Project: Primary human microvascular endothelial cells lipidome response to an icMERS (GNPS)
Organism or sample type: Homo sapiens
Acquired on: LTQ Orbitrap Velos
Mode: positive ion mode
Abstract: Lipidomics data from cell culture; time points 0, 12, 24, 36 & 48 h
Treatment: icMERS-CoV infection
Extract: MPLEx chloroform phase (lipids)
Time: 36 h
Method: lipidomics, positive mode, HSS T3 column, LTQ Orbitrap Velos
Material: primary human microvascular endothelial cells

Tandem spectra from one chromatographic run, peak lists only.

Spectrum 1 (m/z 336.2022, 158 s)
97.109 567
116.014 306
123.123 365
139.175 116
143.038 97
156.910 98
173.106 94
203.028 182
206.155 178
252.248 93
262.119 87
285.257 82
292.199 158
302.328 93
308.292 102
318.293 999
319.237 759
336.205 254

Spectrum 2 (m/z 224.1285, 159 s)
98.095 43
109.100 97
113.100 103
123.104 62
135.160 180
144.093 141
165.099 73
178.210 143
179.199 83
188.234 68
196.190 179
206.216 999
207.241 433

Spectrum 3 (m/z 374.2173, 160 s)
97.129 90
111.146 86
123.117 77
142.147 141
184.160 126
186.173 75
228.173 82
263.114 96
283.287 72
297.248 112
311.250 173
314.191 82
329.265 196
339.264 314
342.314 75
356.272 904
357.187 999
365.696 108

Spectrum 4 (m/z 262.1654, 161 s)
98.100 179
127.076 189
140.144 190
142.938 399
150.062 220
164.921 999
199.108 171
216.138 216
244.098 547
244.132 610

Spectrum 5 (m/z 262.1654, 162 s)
113.075 65
127.110 65
149.079 51
185.161 103
189.164 67
199.167 158
216.266 81
217.266 107
227.208 351
234.055 91
244.155 428
245.166 999

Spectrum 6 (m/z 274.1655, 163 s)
156.173 56
160.154 43
211.174 51
213.235 50
228.095 114
229.173 73
239.197 176
256.142 309
257.088 999

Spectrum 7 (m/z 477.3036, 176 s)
364.219 69
365.265 100
419.398 57
420.366 414
421.256 999
459.328 88
460.378 60
468.878 51

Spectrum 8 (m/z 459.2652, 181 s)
347.141 129
403.204 999
459.266 267

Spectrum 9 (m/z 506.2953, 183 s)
111.146 98
115.127 88
123.116 173
157.121 243
169.182 99
363.341 82
376.350 253
379.243 85
431.180 115
450.343 204
455.288 113
461.379 220
471.304 432
475.439 124
487.673 112
488.577 890
489.340 999
497.817 432

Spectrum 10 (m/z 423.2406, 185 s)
123.046 73
311.237 45
321.237 70
363.324 61
367.287 69
377.265 109
378.250 52
387.303 124
395.245 45
405.296 999
406.271 212
415.295 173

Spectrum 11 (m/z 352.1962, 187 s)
97.111 88
99.123 128
101.096 117
111.004 67
113.000 160
121.127 75
123.084 106
131.083 51
164.177 62
204.177 51
222.176 246
278.227 83
289.233 198
306.301 72
316.263 62
317.243 111
334.203 999
335.263 220

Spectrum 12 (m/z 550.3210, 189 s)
123.089 157
137.117 62
139.008 73
141.099 58
157.141 134
171.185 63
215.109 141
377.279 103
420.270 278
483.339 74
499.278 94
505.377 97
514.604 91
515.307 350
531.695 140
532.642 999
533.381 632
541.885 423
